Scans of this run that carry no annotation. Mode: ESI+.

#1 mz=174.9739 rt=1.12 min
strong (>30%): 106.999 116.004 137.000 146.007
medium (5-30%): 90.984 97.993 107.996 112.988 117.002 118.943 125.010 131.971 131.999 133.996 137.998 138.958 139.037 140.961 147.003 150.003 150.948 156.961 158.013

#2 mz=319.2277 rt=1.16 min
strong (>30%): 162.974 240.987
medium (5-30%): 123.002 127.079 149.969 163.978 164.975 165.969 167.004 179.965 180.984 181.984 198.995 204.000 207.070 241.991 242.986 258.997 260.988 280.890 282.039 317.222 319.224

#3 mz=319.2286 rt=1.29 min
strong (>30%): 162.973 180.984 240.988
medium (5-30%): 147.943 151.046 152.992 160.139 163.973 164.916 185.125 204.002 204.930 220.972 223.068 226.961 241.994 242.980 250.930 259.011 260.015 263.890 275.238 278.992 283.150 300.205 317.216 319.226
weak (<5%): 198.992

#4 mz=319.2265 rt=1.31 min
strong (>30%): 162.973 240.985
medium (5-30%): 137.826 147.945 148.860 151.026 156.926 163.035 163.985 164.965 173.097 180.982 192.970 199.008 203.997 238.975 240.126 241.932 241.985 243.094 244.963 249.126 259.000 260.992 276.120 282.017 317.170 319.222

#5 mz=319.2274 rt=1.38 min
strong (>30%): 162.973 240.986
medium (5-30%): 160.083 163.975 164.970 180.981 195.149 198.991 204.005 217.882 239.123 240.899 241.128 241.985 257.211 258.995 274.912 275.196 281.919 289.881 301.044 305.170 319.224

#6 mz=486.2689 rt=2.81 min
strong (>30%): 100.109 154.122 158.118 182.116 218.080 293.128 438.294 439.294 468.250 469.253
medium (5-30%): 109.095 140.109 156.122 202.893 210.076 237.147 283.170 312.135 325.138 341.151 355.236 359.160 386.184 387.211 417.213 436.282 459.241 480.862

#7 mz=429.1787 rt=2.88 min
strong (>30%): 429.172
medium (5-30%): 157.038 170.083 173.076 207.136 209.057 217.025 226.950 228.075 232.132 233.129 235.142 236.081 243.044 263.153 281.054 292.904 306.211 309.147 329.137 343.164 350.048 363.138 391.002 392.393 401.852 422.286 427.307

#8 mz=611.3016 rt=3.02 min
strong (>30%): 100.113 146.117 154.122 155.122 157.080 159.078 183.095 239.163 251.146 265.137 267.140 283.146 284.153 303.126 329.170 364.208 456.209 474.135 490.958 494.988 534.547 555.495 563.217 563.327 564.327 571.390 581.895 583.297

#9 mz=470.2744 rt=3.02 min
strong (>30%): 265.136 267.151 295.148 320.244 413.287 452.257 453.247 468.257
medium (5-30%): 138.088 140.058 168.137 186.092 187.151 192.109 196.121 198.130 204.105 247.903 268.149 331.169 337.270 373.132 388.241 403.143 412.265 414.296 467.265 468.117

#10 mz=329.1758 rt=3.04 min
strong (>30%): 109.101 189.064 219.047 236.981 248.929 251.138 259.935 261.143 265.912 279.102 300.040 327.146
medium (5-30%): 170.952 175.072 180.994 183.100 193.014 223.095 228.924 231.094 236.906 241.985 271.172 273.106 274.978 286.291 287.294 309.165

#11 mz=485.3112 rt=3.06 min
strong (>30%): 172.096 201.812 250.117 263.118 272.142 273.152 281.111 309.966 311.135 312.171 323.994 333.085 337.243 338.245 341.253 345.221 354.989 400.983 412.289 413.263 415.216 425.943 431.266 452.274 470.285 471.315 475.236 478.022

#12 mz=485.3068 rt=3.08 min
strong (>30%): 145.091 155.042 175.114 185.049 187.080 199.151 201.159 215.147 228.148 253.148 259.124 283.147 329.235 332.874 337.251 405.039 412.282 413.268 414.270 425.967 431.340 443.738 446.257 449.309 466.329 467.230 470.289 483.119

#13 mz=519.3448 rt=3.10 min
strong (>30%): 198.183 485.304
medium (5-30%): 138.124 188.006 197.204 199.185 207.145 209.080 218.079 228.024 253.167 257.068 262.128 268.229 285.254 308.144 309.145 349.669 405.345 406.333 415.275 416.271 417.262 423.191 472.736 483.196 486.311 487.304

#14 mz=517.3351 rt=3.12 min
strong (>30%): 198.183 485.302 486.305
medium (5-30%): 138.123 139.140 151.114 163.147 167.073 171.037 199.187 218.078 241.234 260.966 261.149 268.227 285.253 308.142 321.174 335.303 336.311 373.189 405.345 425.458 434.342 435.999 471.131 487.308 515.250

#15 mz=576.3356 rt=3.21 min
strong (>30%): 244.133 576.328
medium (5-30%): 134.095 140.069 158.103 160.053 170.104 200.141 216.135 229.113 232.867 242.914 244.097 245.135 262.163 315.189 323.131 329.209 342.846 349.877 351.002 446.215 476.278 478.504 487.269 521.240 528.700 573.317

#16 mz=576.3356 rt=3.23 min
strong (>30%): 244.132 576.328
medium (5-30%): 109.063 134.096 141.072 160.078 175.114 189.034 198.057 201.122 233.117 245.134 275.129 315.188 333.200 347.187 399.848 404.098 427.032 434.210 441.180 448.467 452.226 475.180 490.971 526.237 535.030 562.287

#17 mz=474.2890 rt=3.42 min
strong (>30%): 138.990 147.116 176.000 210.137 227.985 247.129 257.891 269.967 321.966 324.162 339.230 356.978 365.079 373.211 377.094 378.247 379.242 386.901 393.304 406.855 407.827 413.158 413.384 414.020 415.126 416.815 436.186 472.165

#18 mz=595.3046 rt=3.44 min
strong (>30%): 283.147 595.297
medium (5-30%): 99.077 107.967 140.051 157.081 163.109 183.099 198.130 216.826 227.085 239.154 245.130 252.167 281.077 281.915 284.149 295.150 296.862 313.157 330.145 363.138 373.193 445.971 450.188 468.192 567.310 592.354

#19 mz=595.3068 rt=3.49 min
strong (>30%): 283.148
medium (5-30%): 103.037 142.050 146.115 157.078 169.034 183.095 184.094 186.055 186.093 239.158 240.915 251.156 265.139 266.145 267.153 284.155 285.151 285.158 286.171 295.143 301.159 313.155 393.221 418.960 468.196 528.490 593.280

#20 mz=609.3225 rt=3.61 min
strong (>30%): 609.314
medium (5-30%): 141.053 147.131 157.079 168.050 183.092 227.123 267.136 267.154 270.167 285.167 295.150 297.164 298.159 313.156 315.168 334.147 362.919 368.965 392.879 419.848 427.184 453.254 482.208 506.922 518.101 607.297 607.341

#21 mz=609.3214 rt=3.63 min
strong (>30%): 609.314
medium (5-30%): 157.077 183.093 239.156 267.152 285.161 297.163 298.165 331.171 607.297
weak (<5%): 140.052 141.093 187.099 209.106 227.123 251.159 268.154 279.153 295.143 313.160 315.169 407.239 453.252 454.248 482.214 483.223 487.300 529.479

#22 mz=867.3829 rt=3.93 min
strong (>30%): 453.165
medium (5-30%): 132.981 247.186 343.068 403.142 416.795 437.046 437.194 454.170 455.170 575.869 598.336 722.915 726.355 726.682 733.043 750.334 760.794 769.161 777.486 780.958 784.700 787.708 806.476 819.386 821.877 823.087 830.051

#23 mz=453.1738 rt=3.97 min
strong (>30%): 453.167
medium (5-30%): 434.139
weak (<5%): 107.078 194.116 205.082 234.952 240.152 253.148 275.152 295.191 314.372 333.168 346.404 354.145 360.367 367.345 375.186 378.948 386.396 401.653 413.130 429.086 430.163 439.184 451.167

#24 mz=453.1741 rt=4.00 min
strong (>30%): 256.149 269.150 271.162 272.150 274.128 315.110 323.235 332.221 332.888 339.131 341.237 355.667 374.181 376.422 386.951 390.884 392.227 392.854 409.050 412.070 415.499 440.945 451.265

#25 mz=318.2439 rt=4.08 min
strong (>30%): 318.240
medium (5-30%): 48.994 98.978 114.060 133.066 152.992 163.114 172.127 180.983 191.114 235.160 250.029 256.924 258.953 261.141 261.912 272.025 273.188 277.218 281.935 284.058 289.948 299.095 299.191 303.022 316.159 316.225 316.321

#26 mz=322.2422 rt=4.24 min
strong (>30%): 95.088 105.067 109.103 111.077 114.055 116.069 123.088 136.086 137.131 138.020 149.908 179.193 190.127 200.981 207.182 208.186 219.169 238.873 241.155 259.992 275.195 278.075 282.908 296.934 297.051 299.178 302.031 320.228

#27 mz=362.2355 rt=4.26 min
strong (>30%): 344.218 362.230
medium (5-30%): 226.944 345.221 346.224 359.237 360.246
weak (<5%): 133.108 137.101 139.061 157.800 181.031 184.030 196.032 220.147 240.958 261.155 275.773 282.173 284.927 291.900 294.135 300.881 316.221 320.917 321.284 341.212 344.296

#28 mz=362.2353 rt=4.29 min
strong (>30%): 344.219 359.236 360.241
medium (5-30%): 101.000 132.986 138.053 147.114 153.073 158.964 164.026 187.074 195.113 199.168 239.043 282.025 282.283 282.909 286.310 288.273 313.762 319.144 319.236 330.978 341.242 345.220 347.276 359.680 360.012

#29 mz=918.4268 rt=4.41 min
strong (>30%): 186.136 226.958 262.140 331.155 359.208 517.330 565.940 609.124 614.964 636.757 636.842 670.274 677.979 748.296 779.712 780.479 788.853 789.989 801.109 807.810 808.002 824.675 826.774 837.603 840.878 853.001 889.350 894.706

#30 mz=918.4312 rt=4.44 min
strong (>30%): 234.148 329.090 357.162 371.165 499.341 510.045 512.222 513.791 517.230 564.780 565.963 580.142 614.850 617.731 632.730 657.949 677.989 726.709 728.384 733.647 750.661 789.989 803.691 806.487 809.712 819.431 837.498 871.891

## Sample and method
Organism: Cyanobacteria
MS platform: maXis
Preparation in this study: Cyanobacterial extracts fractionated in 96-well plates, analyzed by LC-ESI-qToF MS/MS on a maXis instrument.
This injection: method: LC-ESI-qToF MS/MS, maXis
Data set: Cyanobacteria
MassIVE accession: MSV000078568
